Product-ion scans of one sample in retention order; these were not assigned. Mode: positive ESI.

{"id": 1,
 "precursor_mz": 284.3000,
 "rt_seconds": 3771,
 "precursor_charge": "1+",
 "msms": [[88.1051, 67], [137.1298, 48], [142.1671, 63], [158.1358, 155], [214.1741, 53], [247.2893, 60], [248.2058, 267], [249.2470, 628], [266.3135, 521], [267.3267, 999]]}

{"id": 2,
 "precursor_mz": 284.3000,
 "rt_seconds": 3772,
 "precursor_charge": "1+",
 "msms": [[116.1158, 62], [164.1956, 38], [178.2077, 50], [200.2171, 37], [214.2627, 41], [227.2639, 42], [248.2505, 347], [249.3024, 579], [266.2718, 580], [267.2639, 999]]}

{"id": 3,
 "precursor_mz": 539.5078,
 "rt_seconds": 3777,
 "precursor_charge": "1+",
 "msms": [[149.0458, 350], [282.2811, 715], [283.2845, 999], [284.2879, 319], [299.3082, 375], [300.0641, 318], [300.3112, 531], [301.0619, 399], [302.0613, 311], [418.0373, 434]]}

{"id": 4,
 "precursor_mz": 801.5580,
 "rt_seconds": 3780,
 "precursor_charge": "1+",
 "msms": [[184.0002, 156], [203.1028, 72], [219.1384, 999], [414.3411, 41], [659.7499, 39], [660.6873, 289], [728.5436, 98], [783.0515, 41], [783.9688, 212], [784.6852, 216]]}

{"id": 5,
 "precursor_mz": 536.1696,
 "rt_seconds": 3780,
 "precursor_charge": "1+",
 "msms": [[149.0461, 526], [167.0568, 207], [221.0862, 95], [223.0655, 112], [239.0969, 81], [281.0535, 493], [299.0641, 999], [344.9792, 235], [359.0312, 169], [415.0403, 455]]}

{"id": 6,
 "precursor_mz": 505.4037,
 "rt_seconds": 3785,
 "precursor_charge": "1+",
 "msms": [[221.0923, 155], [281.0133, 433], [281.9602, 375], [283.0537, 578], [343.0068, 142], [416.9901, 553], [433.3467, 311], [469.4854, 174], [487.4086, 999], [488.3143, 570]]}

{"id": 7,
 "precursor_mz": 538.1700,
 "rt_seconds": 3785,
 "msms": [[149.0459, 455], [281.0534, 266], [281.2974, 432], [282.2811, 999], [283.0503, 263], [299.0638, 570], [299.3081, 999], [300.0641, 306], [301.0614, 614], [417.0378, 632]]}

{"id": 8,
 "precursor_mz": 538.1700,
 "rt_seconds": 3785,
 "msms": [[281.2520, 439], [282.2258, 165], [283.0862, 147], [299.2852, 91], [309.3115, 70], [505.1591, 441], [519.5736, 83], [520.5637, 214], [521.1794, 999], [521.8365, 52]]}

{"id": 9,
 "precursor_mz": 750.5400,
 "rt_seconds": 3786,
 "msms": [[361.3008, 144], [364.2881, 999], [365.2856, 851], [366.2651, 419], [385.3069, 180], [386.3002, 336], [387.3071, 434], [390.2922, 550], [609.5936, 204], [732.5532, 458]]}

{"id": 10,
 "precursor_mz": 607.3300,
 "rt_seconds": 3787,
 "msms": [[279.1688, 79], [280.1268, 72], [335.1972, 56], [336.2198, 91], [337.2065, 62], [494.2641, 54], [495.3290, 135], [550.5049, 117], [551.3745, 999], [552.0195, 44]]}

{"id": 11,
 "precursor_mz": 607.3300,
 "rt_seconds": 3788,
 "msms": [[272.1985, 33], [279.1018, 71], [280.0931, 71], [335.1960, 52], [336.1802, 90], [337.1812, 65], [494.2233, 54], [495.2891, 128], [550.4542, 96], [551.3500, 999]]}

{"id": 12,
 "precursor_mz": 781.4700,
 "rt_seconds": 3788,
 "msms": [[184.0332, 999], [184.9194, 77], [407.4236, 227], [597.5480, 60], [598.6073, 57], [600.6875, 53], [640.6072, 175], [721.5243, 416], [722.5321, 267], [763.7216, 43]]}

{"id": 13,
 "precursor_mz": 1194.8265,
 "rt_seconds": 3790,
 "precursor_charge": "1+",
 "msms": [[563.2420, 198], [619.3096, 239], [675.3712, 394], [729.3057, 660], [731.4152, 619], [785.1847, 999], [787.4744, 129], [840.8154, 256], [841.4353, 698], [897.3344, 530]]}

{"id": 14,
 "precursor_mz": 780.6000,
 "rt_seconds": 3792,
 "msms": [[183.9996, 999], [364.3016, 45], [392.2617, 49], [597.4869, 95], [600.7220, 42], [625.5775, 41], [639.4754, 653], [721.4895, 535]]}

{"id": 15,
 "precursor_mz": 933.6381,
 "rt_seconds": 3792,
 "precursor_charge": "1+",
 "msms": [[181.0275, 154], [187.8931, 41], [259.9467, 39], [341.0259, 38], [369.1853, 114], [436.2576, 39], [666.7597, 39], [821.4519, 208], [836.0252, 40], [877.5123, 999]]}

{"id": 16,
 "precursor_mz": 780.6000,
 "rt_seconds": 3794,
 "msms": [[184.0207, 999], [364.2392, 43], [392.3727, 53], [417.3981, 42], [597.5365, 102], [600.7795, 34], [625.6216, 33], [639.6082, 668], [721.5308, 541], [762.6871, 38]]}

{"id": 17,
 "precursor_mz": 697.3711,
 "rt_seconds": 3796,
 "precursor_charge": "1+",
 "msms": [[323.2627, 999], [339.9732, 288], [654.5041, 47], [679.0653, 98], [680.2831, 950]]}

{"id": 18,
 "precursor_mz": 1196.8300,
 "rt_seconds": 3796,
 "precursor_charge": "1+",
 "msms": [[219.1759, 656], [563.2322, 686], [564.2348, 999], [565.2382, 537], [620.2979, 621], [676.3609, 743], [677.3636, 491], [732.4244, 818], [733.4265, 673], [901.6131, 414]]}

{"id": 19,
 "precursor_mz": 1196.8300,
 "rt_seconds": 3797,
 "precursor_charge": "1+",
 "msms": [[730.3218, 802], [731.3757, 664], [732.4733, 568], [786.4043, 952], [787.3606, 872], [841.7177, 515], [842.5184, 999], [843.4635, 720], [898.5406, 647], [899.5027, 486]]}

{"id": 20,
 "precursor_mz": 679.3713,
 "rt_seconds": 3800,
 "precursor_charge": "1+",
 "msms": [[305.3175, 197], [322.0163, 430], [323.3117, 999], [357.2095, 33], [371.0846, 36], [479.5598, 44], [623.4637, 44], [660.6011, 68], [661.7971, 448], [662.4242, 738]]}

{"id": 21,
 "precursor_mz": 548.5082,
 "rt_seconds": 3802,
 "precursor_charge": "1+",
 "msms": [[265.3195, 72], [282.2816, 412], [284.3201, 285], [306.0203, 67], [310.3405, 79], [419.4229, 57], [475.3596, 999], [476.2449, 56], [530.6317, 416], [531.5189, 385]]}

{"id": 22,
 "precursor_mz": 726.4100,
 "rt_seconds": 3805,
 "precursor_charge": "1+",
 "msms": [[352.3538, 292], [361.2679, 161], [362.2590, 325], [363.2842, 309], [364.2637, 999], [365.2581, 999], [366.2781, 516], [585.5366, 258], [708.5789, 449], [709.4325, 289]]}

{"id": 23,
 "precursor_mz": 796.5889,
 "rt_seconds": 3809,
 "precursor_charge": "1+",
 "msms": [[184.0231, 999], [655.6134, 517], [737.5645, 39], [753.5836, 172], [779.6659, 30]]}

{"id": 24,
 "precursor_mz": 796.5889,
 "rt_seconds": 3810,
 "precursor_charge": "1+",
 "msms": [[184.0164, 999], [655.5645, 517], [736.7614, 33], [737.6315, 34], [753.5103, 158], [779.7083, 37]]}

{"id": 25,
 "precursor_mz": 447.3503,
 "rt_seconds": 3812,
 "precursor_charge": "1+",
 "msms": [[85.0839, 232], [99.1038, 160], [141.1177, 712], [149.0592, 64], [289.1010, 999], [307.1917, 300], [429.4304, 31]]}

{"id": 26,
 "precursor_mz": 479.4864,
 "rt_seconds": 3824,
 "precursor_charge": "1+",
 "msms": [[387.4408, 46], [389.4492, 46], [405.4719, 165], [407.4563, 129], [425.4685, 999], [426.0975, 40]]}

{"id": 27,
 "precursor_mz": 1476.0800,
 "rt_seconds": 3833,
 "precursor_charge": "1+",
 "msms": [[692.7341, 999], [693.7405, 127], [706.9114, 285], [718.7791, 946], [732.8997, 127], [758.5848, 411], [784.7308, 875], [798.6420, 374], [955.6763, 138], [967.8845, 388]]}

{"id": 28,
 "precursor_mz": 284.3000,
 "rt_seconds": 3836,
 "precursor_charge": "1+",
 "msms": [[102.1185, 48], [116.0920, 43], [158.1041, 160], [228.2003, 71], [247.2574, 90], [248.2898, 259], [249.2402, 523], [256.2369, 95], [266.2202, 504], [267.2657, 999]]}

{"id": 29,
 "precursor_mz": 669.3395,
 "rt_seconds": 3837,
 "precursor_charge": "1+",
 "msms": [[277.2761, 93], [295.2704, 749], [339.9623, 270], [650.5923, 65], [652.2096, 999], [652.9319, 34]]}

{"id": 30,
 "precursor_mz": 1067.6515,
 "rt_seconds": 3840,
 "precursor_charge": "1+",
 "msms": [[787.3354, 70], [843.4003, 413], [899.4637, 680], [955.5267, 999], [1011.5886, 273]]}

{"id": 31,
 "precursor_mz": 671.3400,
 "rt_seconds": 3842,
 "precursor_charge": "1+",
 "msms": [[277.2775, 70], [295.2372, 257], [296.2338, 118], [297.3222, 174], [340.0843, 84], [341.0970, 66], [342.0206, 99], [652.6647, 53], [654.1772, 999]]}

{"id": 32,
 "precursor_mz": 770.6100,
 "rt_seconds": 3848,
 "msms": [[184.0081, 999], [185.0010, 246], [186.0074, 67], [629.5723, 258], [770.6089, 31]]}

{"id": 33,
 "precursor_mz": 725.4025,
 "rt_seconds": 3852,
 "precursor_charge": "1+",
 "msms": [[333.3452, 173], [340.0424, 164], [351.3065, 677], [361.2704, 328], [362.2830, 326], [364.2314, 999], [365.2365, 929], [707.5195, 481], [708.4629, 358]]}

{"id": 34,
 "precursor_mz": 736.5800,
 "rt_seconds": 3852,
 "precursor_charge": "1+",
 "msms": [[184.0747, 999], [185.0783, 244], [186.0789, 105]]}

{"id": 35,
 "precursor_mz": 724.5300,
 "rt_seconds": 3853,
 "msms": [[361.2375, 321], [364.2383, 999], [706.5338, 168]]}

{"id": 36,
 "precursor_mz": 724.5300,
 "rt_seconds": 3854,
 "msms": [[361.2463, 315], [364.2399, 999], [706.5380, 195]]}

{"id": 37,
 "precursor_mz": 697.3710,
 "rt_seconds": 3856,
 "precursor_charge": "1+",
 "msms": [[305.3112, 235], [311.3490, 43], [323.3314, 931], [340.0068, 331], [341.0351, 63], [357.1291, 41], [573.5953, 286], [641.5105, 80], [680.2719, 999], [680.9966, 35]]}

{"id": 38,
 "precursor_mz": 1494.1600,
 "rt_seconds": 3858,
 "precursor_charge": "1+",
 "msms": [[734.5741, 923], [748.5990, 142], [760.5975, 999], [774.6370, 146], [917.6472, 69], [943.7025, 61], [1435.1331, 53]]}

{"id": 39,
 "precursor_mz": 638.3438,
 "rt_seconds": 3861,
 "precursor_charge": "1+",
 "msms": [[526.2628, 33], [581.2997, 213], [582.2509, 999], [620.7445, 82], [621.3925, 222]]}

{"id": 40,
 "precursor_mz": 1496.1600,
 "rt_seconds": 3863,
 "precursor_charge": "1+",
 "msms": [[734.6188, 595], [735.6284, 870], [736.6818, 498], [749.5890, 158], [750.6127, 94], [760.6481, 461], [761.6256, 999], [762.6005, 572], [775.7253, 145], [1437.2546, 102]]}

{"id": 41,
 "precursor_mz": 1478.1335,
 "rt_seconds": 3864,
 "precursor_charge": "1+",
 "msms": [[718.6068, 999], [732.7087, 85], [734.6603, 256], [744.6268, 405], [748.6902, 33], [758.6993, 42], [760.6133, 612], [774.6425, 125], [943.7925, 67], [1419.3047, 51]]}

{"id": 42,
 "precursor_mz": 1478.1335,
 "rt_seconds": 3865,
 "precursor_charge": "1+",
 "msms": [[718.6464, 999], [732.7242, 98], [734.6851, 288], [744.6422, 491], [748.7516, 76], [758.7744, 69], [760.6536, 562], [774.6514, 179], [943.8000, 72], [1419.0735, 87]]}

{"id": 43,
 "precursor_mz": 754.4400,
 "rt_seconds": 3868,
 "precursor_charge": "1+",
 "msms": [[340.0923, 243], [341.0258, 76], [361.3718, 113], [379.4184, 382], [380.4119, 999], [392.3212, 78], [612.6498, 153], [613.6244, 506], [695.6217, 71], [737.3080, 570]]}

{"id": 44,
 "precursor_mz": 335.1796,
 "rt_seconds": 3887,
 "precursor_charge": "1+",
 "msms": [[205.0605, 55], [213.1190, 76], [215.0966, 63], [223.0148, 224], [243.1343, 446], [271.1968, 424], [277.1059, 67], [279.0728, 999], [281.1409, 82]]}

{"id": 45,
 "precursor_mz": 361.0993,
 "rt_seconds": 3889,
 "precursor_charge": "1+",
 "msms": [[147.0140, 183], [159.0634, 38], [165.0196, 115], [210.9940, 63], [215.1418, 40], [223.0677, 79], [279.1316, 282], [305.0766, 999], [331.1022, 195]]}

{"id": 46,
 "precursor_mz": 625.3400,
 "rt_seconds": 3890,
 "msms": [[117.0109, 715], [355.1976, 192], [361.0985, 276], [362.1024, 340], [363.1043, 263], [388.1555, 165], [417.1620, 377], [418.1656, 999], [419.1678, 871], [625.3358, 686]]}

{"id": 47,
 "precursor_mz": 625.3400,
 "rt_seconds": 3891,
 "msms": [[361.1177, 101], [362.1092, 139], [363.1073, 83], [417.2212, 489], [418.1910, 999], [419.1580, 779]]}

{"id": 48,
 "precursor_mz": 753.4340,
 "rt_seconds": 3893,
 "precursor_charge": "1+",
 "msms": [[361.3946, 246], [363.2896, 303], [364.2855, 459], [365.2693, 200], [379.3859, 582], [390.2834, 999], [391.3232, 760], [612.5798, 337], [735.6621, 452], [736.4714, 216]]}

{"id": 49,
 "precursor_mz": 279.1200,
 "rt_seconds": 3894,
 "msms": [[187.0770, 60], [193.0073, 37], [197.0614, 31], [205.0242, 105], [215.0867, 302], [223.0003, 999]]}

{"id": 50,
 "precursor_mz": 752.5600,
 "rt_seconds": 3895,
 "msms": [[361.2482, 42], [363.2944, 283], [364.2643, 410], [389.3502, 194], [390.2783, 999], [392.2957, 156], [611.5754, 314], [734.6125, 246]]}

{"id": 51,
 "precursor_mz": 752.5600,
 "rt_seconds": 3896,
 "msms": [[363.3020, 287], [364.2352, 483], [389.2785, 220], [390.2480, 999], [391.2455, 40], [392.2472, 154], [611.5383, 276], [734.5693, 253], [735.6278, 35]]}

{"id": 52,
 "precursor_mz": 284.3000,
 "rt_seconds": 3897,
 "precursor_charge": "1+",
 "msms": [[127.1595, 33], [158.1869, 134], [200.1366, 35], [247.2541, 66], [248.2434, 132], [256.3065, 122], [266.2700, 184], [267.2827, 999]]}

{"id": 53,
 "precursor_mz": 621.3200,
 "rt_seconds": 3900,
 "msms": [[215.1448, 85], [223.0538, 72], [271.2079, 197], [279.1168, 175], [335.1799, 214], [433.1579, 110], [453.1266, 105], [509.1895, 390], [565.2528, 100], [621.3148, 999]]}

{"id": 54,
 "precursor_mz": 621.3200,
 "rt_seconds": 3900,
 "msms": [[241.1960, 83], [271.2026, 140], [279.0911, 53], [335.1719, 189], [337.3708, 44], [433.1982, 128], [453.1463, 50], [509.2416, 446], [565.2861, 999], [565.9078, 45]]}

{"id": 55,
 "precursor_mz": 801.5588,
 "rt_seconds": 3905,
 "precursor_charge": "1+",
 "msms": [[184.0746, 999], [185.0786, 103], [198.0913, 33], [219.1759, 152]]}

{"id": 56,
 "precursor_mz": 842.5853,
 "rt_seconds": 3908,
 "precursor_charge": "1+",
 "msms": [[125.0003, 42], [146.9823, 58], [184.0746, 999], [185.0781, 34], [675.2064, 42], [731.2733, 88], [767.3665, 159], [787.3357, 98]]}

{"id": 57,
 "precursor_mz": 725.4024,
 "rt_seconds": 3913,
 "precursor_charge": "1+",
 "msms": [[333.3295, 335], [339.9784, 262], [350.6696, 62], [351.3513, 999], [361.2613, 79], [362.3592, 77], [364.2451, 205], [365.2463, 163], [681.6245, 55], [708.1877, 752]]}

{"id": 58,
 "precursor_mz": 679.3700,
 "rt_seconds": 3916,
 "msms": [[255.2762, 174], [269.3161, 180], [297.2572, 171], [309.3608, 259], [310.1949, 378], [311.3186, 263], [325.3609, 367], [623.4756, 290], [661.3989, 999], [662.5317, 455]]}

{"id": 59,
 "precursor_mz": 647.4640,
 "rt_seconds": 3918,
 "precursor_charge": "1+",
 "msms": [[147.1181, 9], [189.1654, 10], [347.1800, 46], [385.2323, 14], [403.2434, 14], [441.2959, 122], [442.2987, 21], [591.4019, 32], [592.4052, 7], [647.4639, 999]]}

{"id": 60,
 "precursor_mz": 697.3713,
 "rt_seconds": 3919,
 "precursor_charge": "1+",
 "msms": [[305.2878, 240], [311.3282, 46], [323.2998, 999], [323.9682, 59], [340.0332, 288], [678.9421, 85], [680.2482, 917]]}

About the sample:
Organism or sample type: Mus musculus
MS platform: LTQ Orbitrap Velos
Study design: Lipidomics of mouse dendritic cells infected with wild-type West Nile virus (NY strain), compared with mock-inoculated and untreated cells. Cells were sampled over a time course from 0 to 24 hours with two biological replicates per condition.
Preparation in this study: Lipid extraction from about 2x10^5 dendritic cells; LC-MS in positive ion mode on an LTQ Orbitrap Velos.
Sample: treatment: mock inoculum; time: 12 h; material: dendritic cells; method: lipidomics, positive mode, LTQ Orbitrap Velos
Data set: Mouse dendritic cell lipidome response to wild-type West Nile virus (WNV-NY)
